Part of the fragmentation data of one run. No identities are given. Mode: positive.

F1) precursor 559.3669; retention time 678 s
241.071 <8>
371.225 <8>
429.226 <8>
439.326 <6>
471.357 <5>
474.441 <9>
483.345 <6>
485.445 <6>
499.275 <37>
500.965 <23>
501.597 <9>
503.290 <52>
520.862 <7>
523.568 <14>
531.448 <5>
540.603 <20>
541.478 <100>
542.529 <45>

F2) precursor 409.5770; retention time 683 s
108.140 <6>
109.110 <100>
110.115 <2>

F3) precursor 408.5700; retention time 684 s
108.093 <50>
109.091 <100>
375.765 <34>
390.462 <18>

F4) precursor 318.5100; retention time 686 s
99.114 <28>
120.144 <25>
147.127 <31>
156.958 <63>
218.255 <13>
254.770 <34>
274.983 <17>
282.273 <23>
300.332 <49>
301.297 <100>
302.679 <14>
315.864 <21>

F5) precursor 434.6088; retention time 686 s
116.101 <2>
134.134 <100>

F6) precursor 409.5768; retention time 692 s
108.077 <5>
109.041 <100>
110.034 <3>
138.156 <4>
348.885 <6>
390.841 <3>
391.456 <14>
400.693 <3>

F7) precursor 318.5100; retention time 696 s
108.086 <5>
111.103 <100>
127.116 <58>
132.152 <5>
133.054 <4>
138.102 <5>
143.168 <15>
156.922 <16>
158.035 <4>
203.089 <8>
213.186 <7>
229.288 <8>
259.096 <5>
273.196 <7>
273.992 <5>
283.347 <6>
300.135 <7>
301.101 <13>

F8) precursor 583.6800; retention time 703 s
219.168 <12>
337.106 <5>
339.123 <5>
413.306 <6>
433.419 <6>
495.344 <8>
498.503 <9>
499.362 <6>
517.444 <5>
523.192 <21>
524.487 <20>
525.595 <100>
527.099 <5>
539.318 <10>
547.389 <7>
565.233 <31>
566.284 <21>
567.468 <12>

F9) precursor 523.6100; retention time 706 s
116.001 <6>
129.064 <6>
134.091 <6>
162.110 <8>
163.117 <53>
164.124 <50>
205.105 <89>
206.112 <100>
207.119 <16>
221.134 <6>
223.138 <14>
224.145 <47>
324.984 <7>
352.942 <7>
505.604 <17>
506.618 <8>

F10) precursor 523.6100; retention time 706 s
163.125 <4>
164.129 <4>
204.127 <3>
205.134 <16>
206.107 <20>
207.127 <4>
223.176 <23>
224.130 <43>
463.566 <42>
490.741 <37>
491.570 <100>
503.548 <2>
504.593 <18>
505.579 <24>

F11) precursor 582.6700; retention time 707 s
267.121 <13>
293.168 <12>
480.741 <11>
493.192 <14>
495.139 <11>
497.484 <16>
498.293 <12>
522.406 <22>
523.529 <30>
524.626 <77>
525.375 <13>
526.151 <30>
539.455 <11>
543.709 <13>
546.529 <24>
551.473 <17>
564.455 <68>
565.466 <100>

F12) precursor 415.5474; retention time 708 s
115.050 <100>

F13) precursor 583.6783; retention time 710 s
229.097 <9>
311.262 <16>
325.268 <7>
371.093 <19>
375.104 <7>
427.180 <9>
433.273 <16>
498.844 <14>
503.419 <12>
520.975 <7>
524.896 <14>
525.639 <52>
526.641 <17>
540.904 <9>
549.036 <11>
566.276 <17>
567.364 <100>
575.362 <7>

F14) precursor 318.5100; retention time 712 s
97.105 <11>
102.123 <7>
109.151 <10>
113.057 <15>
115.117 <9>
125.014 <15>
128.107 <6>
135.136 <14>
157.202 <35>
161.106 <6>
169.128 <12>
195.110 <6>
215.007 <13>
237.232 <7>
242.056 <8>
260.178 <7>
282.275 <6>
301.022 <100>

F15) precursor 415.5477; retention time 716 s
115.057 <100>

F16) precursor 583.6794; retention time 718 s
219.259 <81>
339.204 <22>
371.109 <32>
451.281 <23>
453.119 <39>
498.248 <21>
499.090 <39>
523.428 <93>
524.601 <29>
525.412 <69>
526.372 <20>
527.290 <22>
540.368 <21>
547.342 <34>
551.428 <25>
565.335 <91>
566.443 <100>
567.407 <97>

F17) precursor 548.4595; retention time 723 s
346.150 <9>
357.008 <10>
418.260 <15>
460.316 <9>
463.223 <41>
473.278 <13>
488.327 <37>
489.127 <16>
490.301 <100>
491.167 <13>
495.449 <15>
504.408 <10>
512.249 <9>
513.380 <26>
529.501 <10>
530.533 <77>
531.386 <85>
539.626 <20>

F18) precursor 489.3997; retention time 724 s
133.085 <3>
134.091 <4>
136.107 <4>
162.111 <20>
163.096 <5>
163.117 <66>
164.101 <5>
190.106 <4>
191.113 <8>
192.097 <4>
204.100 <5>
205.106 <100>
206.112 <96>
223.139 <65>
428.374 <5>
429.380 <20>
470.384 <2>
471.394 <3>

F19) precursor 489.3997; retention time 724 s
163.125 <5>
204.142 <3>
205.131 <27>
206.126 <21>
222.187 <9>
223.109 <100>
428.349 <8>
429.362 <22>
456.424 <35>
457.337 <77>
470.385 <13>
471.377 <20>

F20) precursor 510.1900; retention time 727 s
237.080 <100>
238.081 <38>
239.077 <78>
311.099 <2>
313.097 <5>
510.194 <2>

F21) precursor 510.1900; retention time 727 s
237.093 <13>
238.114 <5>
239.073 <11>
461.116 <100>

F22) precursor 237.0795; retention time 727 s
104.120 <38>
105.072 <6>
109.150 <4>
123.094 <5>
137.137 <4>
139.049 <6>
161.189 <9>
166.866 <4>
177.102 <16>
179.204 <25>
191.189 <16>
193.073 <5>
195.072 <4>
196.034 <6>
201.126 <16>
209.093 <8>
219.108 <100>
220.133 <14>

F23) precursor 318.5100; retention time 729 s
99.132 <51>
110.125 <30>
115.075 <19>
123.152 <19>
156.183 <19>
157.080 <68>
169.159 <29>
202.167 <19>
233.045 <19>
243.270 <13>
254.727 <18>
260.019 <14>
270.114 <19>
272.197 <23>
282.861 <17>
299.213 <17>
300.252 <58>
301.163 <100>

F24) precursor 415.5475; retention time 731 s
115.056 <100>
115.973 <4>
172.113 <11>
357.249 <2>
397.193 <4>

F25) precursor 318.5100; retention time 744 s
99.083 <12>
101.101 <10>
110.150 <17>
115.141 <13>
157.133 <100>
159.168 <33>
169.214 <22>
176.228 <8>
209.243 <12>
219.158 <10>
221.226 <9>
229.260 <13>
236.965 <12>
243.148 <15>
258.901 <17>
260.321 <9>
276.329 <16>
301.238 <82>

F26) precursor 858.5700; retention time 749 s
503.350 <12>
661.626 <16>
708.778 <13>
721.511 <29>
759.364 <16>
773.038 <44>
774.067 <26>
781.609 <14>
795.254 <11>
799.793 <17>
800.657 <15>
814.364 <15>
822.818 <16>
839.661 <14>
840.677 <24>
841.620 <32>
849.755 <13>
858.561 <100>

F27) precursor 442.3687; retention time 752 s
312.676 <18>
313.331 <38>
315.238 <7>
316.251 <11>
354.290 <10>
357.258 <57>
367.195 <9>
369.368 <34>
382.317 <44>
383.382 <24>
384.693 <28>
398.773 <9>
399.435 <10>
406.306 <15>
407.236 <14>
424.371 <100>
425.364 <50>
434.278 <9>

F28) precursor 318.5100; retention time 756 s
98.961 <23>
109.135 <12>
111.123 <53>
124.138 <10>
127.144 <36>
157.025 <44>
169.061 <10>
207.212 <14>
233.035 <9>
243.066 <7>
254.741 <9>
258.127 <11>
259.118 <8>
260.138 <7>
271.879 <11>
273.044 <13>
276.141 <9>
301.161 <100>

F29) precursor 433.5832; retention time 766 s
133.081 <100>
141.180 <2>
275.201 <3>
289.243 <3>
320.946 <3>
359.444 <6>
377.209 <5>
402.149 <8>
416.321 <6>

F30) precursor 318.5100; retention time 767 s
95.107 <49>
99.118 <17>
125.089 <8>
143.111 <19>
157.120 <48>
169.171 <16>
191.085 <11>
193.146 <8>
237.046 <6>
243.125 <12>
255.263 <21>
258.083 <10>
259.043 <20>
259.940 <9>
283.121 <11>
289.953 <6>
300.323 <29>
301.122 <100>

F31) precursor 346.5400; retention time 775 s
235.233 <6>
261.278 <2>
269.217 <3>
283.211 <3>
286.682 <6>
289.026 <6>
291.089 <100>
295.167 <2>
301.269 <4>
301.939 <2>
305.200 <3>
311.261 <8>
328.220 <11>
329.268 <45>
330.298 <2>

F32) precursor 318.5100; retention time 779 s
95.067 <22>
97.127 <16>
99.103 <28>
109.115 <8>
125.154 <7>
157.082 <37>
168.970 <22>
216.074 <6>
243.066 <12>
255.302 <10>
257.319 <8>
259.146 <6>
261.263 <7>
263.058 <8>
275.056 <7>
283.236 <9>
300.207 <22>
301.125 <100>

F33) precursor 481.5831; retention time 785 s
120.077 <4>
121.093 <24>
181.105 <100>
182.101 <3>
420.775 <11>
448.670 <17>
463.496 <3>

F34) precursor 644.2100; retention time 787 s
223.119 <12>
355.190 <9>
356.391 <10>
357.230 <10>
371.146 <15>
372.269 <13>
373.164 <23>
445.241 <8>
447.209 <17>
459.416 <9>
559.395 <18>
584.337 <11>
594.522 <15>
595.161 <100>
608.412 <8>
609.301 <21>
626.624 <15>
627.536 <53>

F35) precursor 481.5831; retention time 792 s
120.081 <11>
121.087 <78>
122.090 <2>
163.076 <2>
181.109 <100>
182.112 <4>

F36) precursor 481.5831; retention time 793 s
121.051 <27>
181.068 <92>
182.101 <5>
345.414 <4>
367.278 <4>
383.216 <5>
397.081 <5>
419.105 <5>
420.921 <14>
422.233 <12>
423.240 <8>
436.711 <4>
448.417 <5>
449.536 <100>
463.293 <29>
464.308 <23>
465.479 <21>
472.144 <7>

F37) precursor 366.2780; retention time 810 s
89.097 <6>
121.012 <100>
211.210 <28>
229.174 <15>
348.331 <4>

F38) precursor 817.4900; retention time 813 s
264.975 <2>
282.997 <100>
535.487 <29>
547.223 <2>
557.490 <27>
575.471 <6>
799.590 <2>

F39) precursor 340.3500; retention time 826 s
81.030 <2>
95.101 <3>
109.126 <2>
111.099 <3>
137.162 <2>
213.237 <3>
241.233 <3>
242.214 <3>
255.319 <3>
270.306 <3>
283.339 <3>
303.297 <3>
304.343 <32>
305.334 <50>
321.682 <3>
322.357 <55>
323.370 <100>

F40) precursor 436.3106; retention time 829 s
98.975 <5>
376.290 <100>
394.300 <18>
436.311 <61>

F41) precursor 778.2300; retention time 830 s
371.180 <17>
373.196 <9>
431.141 <17>
439.407 <29>
440.351 <96>
441.161 <52>
447.168 <19>
504.258 <9>
505.087 <32>
521.008 <13>
693.264 <20>
718.367 <17>
720.564 <15>
742.522 <20>
743.271 <100>
760.544 <28>
761.467 <16>
770.164 <10>

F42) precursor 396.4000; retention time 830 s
121.115 <18>
160.007 <42>
172.007 <100>
174.022 <31>
186.023 <87>
200.039 <61>
214.053 <32>
228.068 <28>
242.087 <40>
256.101 <54>
270.117 <21>
284.132 <46>
298.148 <43>
298.254 <77>
312.168 <33>
344.911 <19>
355.129 <21>
360.311 <25>

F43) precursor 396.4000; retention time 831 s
186.077 <30>
242.069 <35>
256.169 <35>
284.086 <29>
295.142 <25>
297.089 <18>
298.241 <100>
299.167 <19>
309.219 <21>
312.209 <26>
326.347 <18>
337.003 <53>
338.159 <29>
339.324 <22>
354.279 <19>
360.148 <28>
378.167 <93>
379.233 <96>

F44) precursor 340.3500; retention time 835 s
111.148 <2>
213.176 <3>
227.175 <3>
241.250 <3>
242.205 <3>
255.316 <2>
256.227 <3>
270.245 <2>
284.310 <2>
303.344 <4>
304.276 <15>
305.288 <50>
322.329 <28>
323.295 <100>
323.916 <4>

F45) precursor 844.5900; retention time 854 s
369.175 <22>
388.346 <24>
408.441 <31>
441.443 <14>
528.355 <22>
626.418 <26>
631.365 <17>
644.320 <28>
701.044 <14>
713.298 <23>
728.462 <26>
759.445 <21>
784.484 <34>
788.531 <100>
800.068 <18>
806.111 <14>
810.536 <14>
826.853 <29>

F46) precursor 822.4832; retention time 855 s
386.177 <3>
518.367 <2>
548.347 <1>
604.301 <32>
766.480 <27>
805.454 <2>
822.495 <100>

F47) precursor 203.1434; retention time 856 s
83.104 <7>
107.107 <6>
111.113 <11>
119.071 <13>
121.149 <48>
123.003 <16>
131.125 <3>
133.170 <34>
143.161 <100>
147.162 <18>
157.080 <14>
161.159 <66>
162.129 <11>
175.225 <87>
184.030 <12>
187.200 <23>
198.050 <12>

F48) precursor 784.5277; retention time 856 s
220.255 <19>
309.317 <38>
401.163 <20>
436.387 <25>
437.271 <77>
566.678 <24>
593.225 <23>
647.600 <18>
696.422 <36>
699.686 <85>
726.598 <23>
728.562 <34>
746.263 <20>
748.767 <26>
766.229 <23>
767.266 <97>
769.649 <60>
784.518 <100>

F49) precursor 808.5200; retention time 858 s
152.007 <7>
153.011 <1>
219.175 <4>
220.178 <3>
221.182 <1>
241.157 <4>
242.161 <2>
370.175 <14>
371.178 <14>
372.181 <5>
588.344 <3>
589.346 <11>
590.349 <9>
808.517 <100>

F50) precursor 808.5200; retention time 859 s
241.147 <6>
242.154 <4>
370.175 <36>
371.157 <39>
372.171 <13>
588.440 <36>
589.383 <100>
590.367 <77>

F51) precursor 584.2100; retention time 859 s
237.080 <100>
238.081 <32>
239.077 <57>
311.099 <5>
312.100 <3>
313.096 <6>

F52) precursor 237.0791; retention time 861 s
104.119 <53>
109.037 <6>
112.985 <8>
123.100 <5>
159.141 <8>
160.087 <4>
171.189 <6>
172.133 <4>
177.216 <15>
179.080 <17>
181.116 <6>
191.125 <8>
195.115 <12>
201.132 <11>
209.196 <10>
216.268 <4>
219.159 <100>
220.160 <10>

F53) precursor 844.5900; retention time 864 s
408.457 <63>
440.024 <25>
524.455 <26>
554.202 <21>
573.139 <37>
592.372 <19>
625.490 <20>
626.331 <100>
630.772 <29>
633.172 <33>
700.455 <23>
759.574 <91>
760.219 <27>
781.409 <28>
783.610 <20>
786.291 <66>
826.591 <61>
827.496 <44>

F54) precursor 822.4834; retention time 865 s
386.190 <9>
518.360 <4>
548.107 <3>
588.490 <4>
604.406 <100>
737.421 <7>
738.173 <2>
762.409 <2>
763.847 <4>
764.623 <3>
766.627 <36>
777.812 <3>
786.479 <2>
794.618 <12>
804.022 <2>
804.822 <3>
805.723 <9>
813.279 <2>

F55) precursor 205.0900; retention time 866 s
109.064 <7>
121.101 <11>
133.941 <7>
135.083 <10>
159.117 <14>
159.184 <8>
163.113 <21>
167.863 <8>
187.112 <10>
191.247 <9>
205.087 <100>

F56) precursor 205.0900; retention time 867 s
99.048 <3>
119.133 <4>
121.162 <4>
123.050 <9>
145.019 <9>
149.088 <100>
163.049 <12>
164.038 <3>
175.019 <3>
175.951 <2>
177.147 <14>
186.174 <2>
187.207 <49>
188.207 <2>
191.001 <7>

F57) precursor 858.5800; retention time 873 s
503.435 <40>
640.431 <54>
728.695 <29>
751.601 <29>
773.240 <100>
774.208 <30>
781.407 <31>
798.038 <43>
799.519 <99>
800.913 <92>
802.115 <40>
822.531 <41>
823.453 <30>
833.124 <33>
839.872 <31>
840.662 <43>
841.558 <31>
847.667 <46>

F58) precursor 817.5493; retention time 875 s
179.074 <4>
203.174 <6>
219.130 <100>
235.096 <2>
464.063 <2>
520.268 <2>
576.162 <6>
632.239 <11>
687.799 <8>
688.475 <23>
732.028 <4>
742.449 <2>
743.262 <8>
744.351 <71>
757.364 <4>
799.273 <4>
800.580 <15>

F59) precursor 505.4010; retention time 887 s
375.062 <5>
385.345 <11>
391.330 <6>
401.146 <4>
407.369 <10>
411.293 <5>
417.428 <7>
421.052 <10>
431.219 <6>
442.104 <5>
443.340 <7>
445.022 <18>
447.122 <19>
462.567 <6>
469.323 <9>
487.293 <45>
488.299 <43>
497.032 <100>

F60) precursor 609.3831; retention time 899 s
177.147 <11>
283.160 <76>
284.079 <16>
419.201 <66>
451.123 <11>
475.267 <100>
479.232 <20>
521.203 <16>
524.321 <12>
535.394 <13>
549.286 <54>
551.349 <43>
553.318 <26>
565.038 <16>
590.375 <13>
591.453 <61>
592.467 <43>
600.752 <10>

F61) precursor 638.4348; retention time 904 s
108.082 <4>
122.882 <5>
133.087 <13>
147.963 <4>
158.170 <4>
205.080 <4>
338.364 <5>
357.147 <5>
393.088 <14>
394.091 <8>
465.106 <6>
499.876 <5>
525.185 <11>
526.185 <28>
581.247 <14>
582.247 <100>
628.304 <5>
636.254 <5>

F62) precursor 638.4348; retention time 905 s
503.243 <4>
526.351 <9>
537.197 <4>
547.560 <7>
548.600 <27>
553.224 <14>
557.068 <4>
578.471 <15>
579.836 <5>
581.107 <25>
582.270 <100>
594.410 <7>
603.307 <5>
619.722 <5>
620.424 <12>
621.356 <13>
629.591 <87>
630.618 <12>

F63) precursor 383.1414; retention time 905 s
323.227 <2>
327.079 <100>
383.141 <24>

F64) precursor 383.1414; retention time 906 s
196.836 <2>
253.262 <4>
267.269 <2>
271.181 <3>
295.268 <6>
301.157 <2>
323.322 <17>
325.230 <3>
327.092 <100>
327.941 <3>
337.291 <3>
347.346 <2>
365.229 <20>
366.240 <3>

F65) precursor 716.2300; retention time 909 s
133.086 <5>
149.045 <4>
221.084 <5>
223.064 <10>
237.080 <48>
267.001 <4>
281.052 <15>
285.010 <13>
287.025 <3>
297.084 <5>
299.062 <11>
341.019 <38>
355.071 <100>
359.030 <24>
371.102 <13>
429.089 <26>
469.326 <4>
656.346 <4>

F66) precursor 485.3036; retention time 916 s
123.042 <74>
138.091 <30>
164.921 <65>
181.083 <74>
194.194 <29>
195.098 <43>
209.079 <51>
223.095 <40>
239.094 <29>
255.124 <32>
256.265 <100>
325.167 <47>
326.732 <29>
329.172 <42>
353.195 <56>
383.168 <33>
425.177 <58>
467.358 <31>

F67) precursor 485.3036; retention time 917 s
253.089 <18>
297.104 <21>
353.239 <14>
355.181 <14>
359.264 <14>
397.153 <26>
400.714 <22>
425.253 <83>
427.094 <42>
441.105 <14>
443.213 <14>
449.050 <14>
455.346 <14>
466.183 <13>
467.274 <100>
468.257 <34>
476.180 <18>
477.042 <31>

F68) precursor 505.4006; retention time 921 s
281.235 <7>
325.274 <5>
397.257 <8>
405.177 <16>
424.438 <6>
425.468 <4>
431.150 <13>
435.530 <5>
445.150 <7>
446.970 <21>
448.041 <7>
455.506 <6>
459.322 <6>
460.154 <6>
469.265 <18>
487.400 <21>
488.401 <31>
497.140 <100>

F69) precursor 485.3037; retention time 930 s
123.042 <55>
164.921 <100>
165.202 <38>
168.994 <35>
181.084 <48>
223.096 <52>
228.233 <46>
239.128 <34>
256.264 <82>
313.160 <41>
329.176 <73>
330.178 <41>
344.197 <53>
353.193 <57>
387.232 <39>
397.217 <37>
425.180 <62>
465.090 <30>

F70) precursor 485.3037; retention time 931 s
295.206 <18>
353.257 <26>
355.337 <23>
359.276 <24>
397.183 <26>
401.049 <23>
403.161 <16>
411.244 <28>
423.248 <14>
425.080 <100>
426.056 <34>
427.206 <52>
449.002 <28>
466.549 <16>
467.342 <99>
468.406 <28>
476.238 <13>
476.998 <30>

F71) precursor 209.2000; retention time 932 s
110.072 <2>
125.016 <2>
135.085 <4>
139.125 <18>
149.011 <58>
151.148 <5>
152.187 <9>
153.200 <8>
167.044 <38>
173.151 <3>
191.100 <100>
192.248 <14>

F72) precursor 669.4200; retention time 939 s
96.960 <4>
183.949 <4>
214.029 <4>
283.264 <17>
325.361 <4>
343.188 <4>
368.027 <4>
373.272 <4>
388.750 <5>
429.957 <5>
461.035 <4>
499.242 <48>
500.246 <19>
531.765 <5>
555.304 <100>
556.307 <32>
611.366 <40>
612.371 <17>

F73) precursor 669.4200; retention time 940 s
311.366 <7>
365.216 <6>
407.319 <6>
453.263 <7>
523.391 <7>
537.277 <7>
539.250 <10>
548.486 <7>
568.896 <7>
581.376 <7>
584.325 <10>
593.363 <9>
606.316 <9>
609.239 <16>
611.276 <100>
613.373 <12>
651.469 <30>
652.505 <8>

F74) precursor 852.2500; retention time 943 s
281.097 <5>
355.137 <22>
356.142 <5>
357.157 <14>
371.015 <9>
372.062 <5>
373.134 <8>
430.064 <4>
431.164 <6>
445.198 <5>
446.266 <4>
447.164 <7>
465.493 <9>
505.086 <9>
507.223 <16>
579.212 <6>
815.677 <6>
817.129 <100>

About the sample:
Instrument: LTQ Velos ETD
Method: LC-MS/MS lipidomics, positive mode
Run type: pooled QC
Study: Undiagnosed Disease Network Study Results, CSF lipidomics and metabolomics
